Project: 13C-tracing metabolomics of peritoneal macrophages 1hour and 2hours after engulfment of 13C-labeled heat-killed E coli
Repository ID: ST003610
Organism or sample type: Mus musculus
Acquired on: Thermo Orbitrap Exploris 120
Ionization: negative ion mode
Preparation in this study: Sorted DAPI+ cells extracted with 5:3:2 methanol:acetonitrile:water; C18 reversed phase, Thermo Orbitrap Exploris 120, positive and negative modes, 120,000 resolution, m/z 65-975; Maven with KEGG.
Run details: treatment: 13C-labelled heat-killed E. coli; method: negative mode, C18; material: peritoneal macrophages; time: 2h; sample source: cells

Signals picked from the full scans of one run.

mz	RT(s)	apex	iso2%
484.941	37	1.1e5	-
404.935	37	1.1e5	-
464.959	37	1.1e5	-
614.950	37	1.1e5	-
520.007	37	1.1e5	-
432.948	37	1.1e5	-
532.947	37	1.0e5	-
350.924	37	9.9e4	-
396.972	37	9.9e4	-
130.062	37	9.8e4	-
444.985	37	9.5e4	-
466.975	37	9.3e4	-
213.086	37	8.6e4	-
514.931	37	8.5e4	-
364.940	37	8.5e4	-
495.006	37	8.2e4	-
587.995	37	7.9e4	-
500.915	37	7.8e4	-
414.962	37	7.3e4	-
404.917	37	7.2e4	-
668.921	37	7.1e4	-
521.966	37	6.5e4	-
500.953	37	6.4e4	-
586.918	37	5.1e4	-
357.959	37	5.0e4	-
180.973	38	5.1e5	-
306.981	38	4.9e5	-
456.972	38	4.8e5	-
320.997	38	4.6e5	-
470.988	38	4.5e5	-
442.956	38	4.2e5	-
524.959	38	3.8e5	-
292.966	38	3.6e5	-
360.953	38	3.4e5	-
166.994	38	2.7e5	-
316.984	38	2.6e5	-
606.963	38	2.4e5	-
341.109	38	2.3e5	-
278.950	38	2.3e5	-
346.937	38	2.2e5	-
620.978	38	2.2e5	-
510.944	38	2.2e5	-
238.932	38	2.1e5	-
428.941	38	2.1e5	-
554.949	38	1.4e5	-
496.928	38	1.3e5	-
450.944	38	1.1e5	-
578.931	38	1.1e5	-
382.956	38	1.1e5	-
472.946	38	1.1e5	-
660.934	38	1.1e5	-
224.978	38	1.1e5	-
390.943	38	1.0e5	-
432.927	38	9.7e4	-
548.921	38	9.0e4	-
466.938	38	8.9e4	-
414.925	38	8.6e4	-
139.985	38	8.0e4	-
238.994	38	7.9e4	-
439.963	38	7.9e4	-
482.949	38	7.8e4	-
616.908	38	7.2e4	-
480.933	38	7.0e4	-
600.934	38	6.9e4	-
496.964	38	6.3e4	-
366.919	38	5.7e4	-
646.918	38	5.5e4	-
352.903	38	5.3e4	-
651.097	38	5.1e4	-
128.960	38	4.2e5	-
114.056	38	2.1e5	-
182.043	38	1.8e5	-
173.104	38	1.1e5	-
284.916	38	9.1e4	-
540.933	38	8.8e4	-
270.900	38	8.4e4	-
264.934	38	7.6e4	-
486.899	38	7.2e4	-
292.940	38	6.5e4	-
240.929	38	6.0e4	-
418.912	38	5.8e4	-
158.989	38	5.4e4	-
322.914	38	1.0e5	-
466.917	38	6.8e4	-
261.979	38	5.7e4	-
210.963	38	5.0e4	-
84.991	39	3.8e5	-
222.098	39	1.5e5	-
284.991	39	7.3e4	-
270.975	39	6.4e4	-
325.537	39	1.5e5	-
243.062	39	5.3e5	-
173.009	39	4.8e5	-
151.026	39	4.6e5	-
267.074	39	4.2e5	-
184.059	39	3.8e5	-
187.098	39	3.7e5	-
99.008	39	3.1e5	-
148.044	39	2.5e5	-
257.064	39	2.4e5	-
219.015	39	2.2e5	-
216.031	39	2.2e5	-
248.054	39	2.1e5	-
129.019	39	2.0e5	-
217.119	39	1.9e5	-
137.036	39	1.8e5	-
203.092	39	1.6e5	-
142.999	39	1.5e5	-
111.009	39	1.3e5	-
271.080	39	1.1e5	-
111.020	39	9.8e4	-
187.109	39	9.4e4	-
205.035	39	8.5e4	-
173.093	39	8.5e4	-
208.986	39	5.6e4	-
145.014	39	5.3e4	-
191.020	39	5.2e4	-
198.075	40	3.2e5	-
135.031	40	2.5e5	-
185.082	40	7.6e4	-
130.944	40	2.3e5	-
212.090	40	7.9e4	-
142.020	40	4.1e5	-
316.948	40	2.1e5	-
234.981	40	1.9e5	-
384.972	40	1.2e5	-
312.095	40	8.7e4	-
318.943	40	8.0e4	-
518.931	40	7.0e4	-
80.917	40	4.4e5	-
84.991	40	4.0e5	-
121.030	40	8.6e4	-
127.004	40	7.2e4	-
452.959	40	6.6e4	-
602.892	40	4.8e4	-
128.960	41	3.3e5	-
220.966	41	1.7e5	-
504.915	41	9.0e4	-
384.935	41	8.2e4	-
520.889	41	7.1e4	-
304.927	41	6.1e4	-
534.905	41	6.0e4	-
332.922	41	5.8e4	-
550.900	41	5.0e4	-
288.953	41	1.8e5	-
370.956	41	1.4e5	-
400.946	41	7.3e4	-
452.902	41	7.1e4	-
506.874	41	6.4e4	-
372.914	41	5.3e4	-
285.083	41	5.3e4	-
468.933	41	5.0e4	-
134.047	41	4.8e5	-
386.930	41	7.0e4	-
438.944	41	6.3e4	-
316.927	41	5.2e4	-
100.934	41	3.2e5	-
130.944	41	2.8e5	-
302.969	41	2.7e5	-
188.972	41	1.9e5	-
356.941	41	8.6e4	-
422.912	41	6.7e4	-
384.914	41	6.5e4	-
588.877	41	5.8e4	-
572.903	41	5.7e4	-
125.022	41	5.7e4	-
84.991	42	4.8e5	-
103.040	42	3.3e5	-
152.978	42	1.9e5	-
115.921	42	1.7e5	-
368.940	42	1.4e5	-
354.925	42	1.2e5	-
234.924	42	9.6e4	-
436.928	42	9.0e4	-
438.886	42	5.6e4	-
80.917	42	4.5e5	-
99.006	42	3.4e5	-
129.976	42	7.6e4	-
300.953	42	9.9e4	-
286.937	43	1.1e5	-
302.911	43	5.2e4	-
248.940	43	5.3e4	-
218.950	43	1.8e5	-
232.966	43	1.1e5	-
190.955	43	6.7e4	-
103.040	44	3.0e5	-
94.981	44	9.1e4	-
160.936	44	2.7e5	-
159.939	44	6.4e4	-
97.041	44	4.8e4	-
126.965	44	4.2e5	-
78.919	44	3.5e5	-
101.024	44	1.7e5	-
226.996	44	8.5e4	-
117.929	44	8.4e4	-
99.007	44	1.5e5	-
174.956	44	8.0e4	-
116.972	45	1.0e5	-
194.906	45	3.9e5	-
99.006	45	9.2e4	-
